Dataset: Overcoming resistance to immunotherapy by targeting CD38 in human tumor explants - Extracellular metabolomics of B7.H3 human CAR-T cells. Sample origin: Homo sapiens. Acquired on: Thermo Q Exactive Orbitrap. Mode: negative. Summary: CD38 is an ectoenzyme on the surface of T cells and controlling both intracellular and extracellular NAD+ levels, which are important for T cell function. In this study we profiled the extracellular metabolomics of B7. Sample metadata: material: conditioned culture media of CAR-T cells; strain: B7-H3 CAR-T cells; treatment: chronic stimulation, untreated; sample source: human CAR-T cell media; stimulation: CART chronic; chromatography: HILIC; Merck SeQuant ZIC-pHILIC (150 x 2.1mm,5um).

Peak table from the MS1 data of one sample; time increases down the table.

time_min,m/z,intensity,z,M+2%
18.05,378.865,2.8e5,-,-
18.05,286.896,2.7e5,-,-
18.07,750.711,2.1e6,1,14
18.07,328.887,1.7e6,-,-
18.07,477.810,1.4e6,1,-
18.07,636.758,1.3e6,1,-
18.07,656.754,1.2e6,-,-
18.07,583.774,1.1e6,1,-
18.07,611.759,1.1e6,-,-
18.07,603.771,9.3e5,-,-
18.07,697.728,9.1e5,-,-
18.07,684.738,8.2e5,-,-
18.07,742.722,8.0e5,-,-
18.07,664.740,7.7e5,1,-
18.07,717.724,6.3e5,1,-
18.07,762.720,5.3e5,-,-
18.07,803.692,4.9e5,-,-
18.07,686.737,4.6e5,-,-
18.07,858.676,4.4e5,-,-
18.07,425.330,4.2e5,-,-
18.07,394.860,4.2e5,-,-
18.07,811.679,3.8e5,-,-
18.07,384.357,3.4e5,-,-
18.07,372.877,3.4e5,-,-
18.07,940.657,3.2e5,-,-
18.07,625.767,3.2e5,-,-
18.07,964.641,2.9e5,-,-
18.07,293.898,2.6e5,-,-
18.07,282.902,2.6e5,-,-
18.09,371.846,2.2e6,1,-
18.09,288.895,1.9e6,-,-
18.09,516.797,1.4e6,-,-
18.09,391.842,1.3e6,1,-
18.09,872.649,1.3e6,1,39
18.09,591.762,9.9e5,1,-
18.09,978.613,9.7e5,-,-
18.09,758.698,6.9e5,-,-
18.09,778.695,5.9e5,-,-
18.09,218.926,4.0e5,-,-
18.09,272.900,3.8e5,-,-
18.11,660.718,2.1e6,1,22
18.11,222.923,1.7e6,-,-
18.11,766.685,1.4e6,-,-
18.11,379.833,9.5e5,1,-
18.11,485.797,8.9e5,1,-
18.11,700.712,7.4e5,-,-
18.11,599.748,6.6e5,1,-
18.11,410.833,5.5e5,-,-
18.11,705.715,5.5e5,-,-
18.11,619.746,5.3e5,1,-
18.11,622.763,5.1e5,-,-
18.11,725.711,5.0e5,-,-
18.11,672.727,4.8e5,-,-
18.11,596.744,4.7e5,-,-
18.11,706.714,4.1e5,-,-
18.11,994.587,4.0e5,-,-
18.11,680.716,3.5e5,-,-
18.11,206.928,3.0e5,-,-
18.13,594.746,2.1e6,-,-
18.13,72.969,1.9e6,-,-
18.13,161.957,9.8e5,-,-
18.13,888.624,9.6e5,1,26
18.13,782.659,8.5e5,-,-
18.13,344.861,7.6e5,-,-
18.13,493.784,7.3e5,1,-
18.13,652.732,6.7e5,-,-
18.13,904.596,5.3e5,-,-
18.13,433.316,5.0e5,-,-
18.13,399.829,4.8e5,-,-
18.13,638.737,3.9e5,-,-
18.13,774.672,3.0e5,-,-
18.13,358.856,2.9e5,-,-
18.13,534.769,2.9e5,-,-
18.13,768.684,2.8e5,-,-
18.13,794.667,2.8e5,-,-
18.13,741.685,2.7e5,-,-
18.15,532.771,1.0e6,-,-
18.15,300.872,7.2e5,-,-
18.15,635.720,4.6e5,1,-
18.15,607.735,4.6e5,-,-
18.15,668.705,3.9e5,1,-
18.15,713.702,3.5e5,-,-
18.15,721.689,3.4e5,-,-
18.15,732.659,2.8e5,-,-
18.15,407.816,2.5e5,-,-
18.17,440.802,1.4e6,1,-
18.17,676.694,1.2e6,1,27
18.17,490.779,9.3e5,-,-
18.17,612.720,3.9e5,-,-
18.17,654.710,3.9e5,-,-
18.17,623.711,3.7e5,-,-
18.17,628.733,2.8e5,-,-
18.17,718.685,2.7e5,-,-
18.17,550.743,2.6e5,-,-
18.17,388.851,2.6e5,-,-
18.17,306.867,2.5e5,-,-
18.19,570.728,2.2e6,1,25
18.19,504.755,1.8e6,-,-
18.19,118.957,1.6e6,-,-
18.19,304.869,1.6e6,-,-
18.19,610.721,1.1e6,-,-
18.19,466.761,1.0e6,-,-
18.19,586.701,8.7e5,-,-
18.19,141.973,7.5e5,-,-
18.19,798.633,6.5e5,1,30
18.19,692.668,6.0e5,-,-
18.19,506.753,5.8e5,-,-
18.19,501.770,4.9e5,1,-
18.19,716.686,4.5e5,-,-
18.19,238.897,4.5e5,-,-
18.19,626.695,4.0e5,-,-
18.19,202.940,3.9e5,-,-
18.19,708.642,3.1e5,-,-
18.19,729.675,2.8e5,-,-
18.19,624.710,2.8e5,-,-
18.19,816.605,2.5e5,-,-
18.21,140.939,9.5e5,-,-
18.21,548.744,8.6e5,-,-
18.21,426.807,5.5e5,-,-
18.21,564.720,5.2e5,-,-
18.21,119.001,5.2e5,-,-
18.21,404.825,4.8e5,-,-
18.21,670.684,4.6e5,-,-
18.21,814.606,4.5e5,-,-
18.21,588.700,4.4e5,-,-
18.21,442.781,4.4e5,-,-
18.21,509.757,3.9e5,-,-
18.21,920.570,3.3e5,-,-
18.21,615.724,3.2e5,-,-
18.21,360.836,3.2e5,-,-
18.21,322.841,3.0e5,-,-
18.21,684.681,2.6e5,1,-
18.23,200.903,5.8e5,-,-
18.23,456.776,2.9e5,-,-
18.24,398.791,2.9e6,-,-
18.24,154.915,1.7e6,-,-
18.24,320.843,1.3e6,-,-
18.24,216.915,7.7e5,-,-
18.24,97.984,4.6e5,-,-
18.24,282.887,3.9e5,-,-
18.24,737.662,2.5e5,-,-
18.24,522.727,2.5e5,-,-
18.26,358.799,2.8e6,1,26
18.26,480.737,1.1e6,-,-
18.26,400.789,7.9e5,-,-
18.26,520.729,7.8e5,-,-
18.26,162.947,6.9e5,-,-
18.26,482.735,4.9e5,-,-
18.26,196.906,4.8e5,-,-
18.26,602.675,3.4e5,-,-
18.28,292.827,1.1e6,-,-
18.28,414.765,6.9e5,-,-
18.28,294.825,3.1e5,-,-
18.28,298.861,2.9e5,-,-
18.28,416.763,2.8e5,-,-
18.30,420.799,3.2e5,-,-
18.30,496.710,3.1e5,-,-
18.30,260.905,3.1e5,-,-
18.30,177.931,2.6e5,-,-
18.32,336.817,5.3e5,-,-
18.32,374.773,3.6e5,-,-
18.40,144.975,1.7e6,-,-
18.48,334.896,2.4e6,-,-
18.48,268.924,2.2e6,-,-
18.48,89.024,1.8e6,-,-
18.48,294.903,1.5e6,-,-
18.48,456.834,1.1e6,-,-
18.48,472.808,1.1e6,-,-
18.48,538.779,7.1e5,-,-
18.48,522.805,6.4e5,-,-
18.48,284.898,6.4e5,-,-
18.48,424.828,3.8e5,-,-
18.48,202.952,3.3e5,-,-
18.48,578.772,3.3e5,-,-
18.50,116.928,5.6e5,-,-
18.66,98.024,5.1e5,-,-
18.66,83.025,3.4e5,-,-
18.68,416.841,7.2e5,1,-
18.70,124.040,7.3e5,-,-
18.74,456.834,2.8e5,-,-
18.80,83.025,4.1e5,-,-
18.84,116.928,1.2e6,-,-
18.88,89.024,1.9e6,-,-
18.96,268.924,9.0e5,-,-
18.98,94.993,9.2e5,-,-
19.00,95.980,8.6e5,-,-
19.00,96.977,5.9e5,-,-
19.18,116.928,1.2e6,-,-
19.22,683.270,1.1e6,1,9
19.28,122.967,2.2e6,-,-
19.28,334.896,1.6e6,-,-
19.28,184.968,1.4e6,-,-
19.28,140.978,1.3e6,-,-
19.28,400.868,1.2e6,1,-
19.28,294.903,9.4e5,-,-
19.28,116.959,8.8e5,-,-
19.28,166.957,8.7e5,-,-
19.28,80.012,7.5e5,-,-
19.28,440.860,4.3e5,-,-
19.28,347.885,3.2e5,-,-
19.28,312.914,2.8e5,-,-
19.30,96.977,5.6e5,-,-
19.32,89.024,2.1e6,-,-
19.38,94.993,1.0e6,-,-
19.46,124.040,6.5e5,-,-
19.46,130.087,6.2e5,-,-
19.50,94.993,1.1e6,-,-
19.70,124.040,6.7e5,-,-
19.70,130.087,6.2e5,-,-
19.72,116.928,1.2e6,-,-
19.72,128.035,1.2e6,-,-
19.86,94.993,1.2e6,-,-
19.86,96.969,6.8e5,-,-
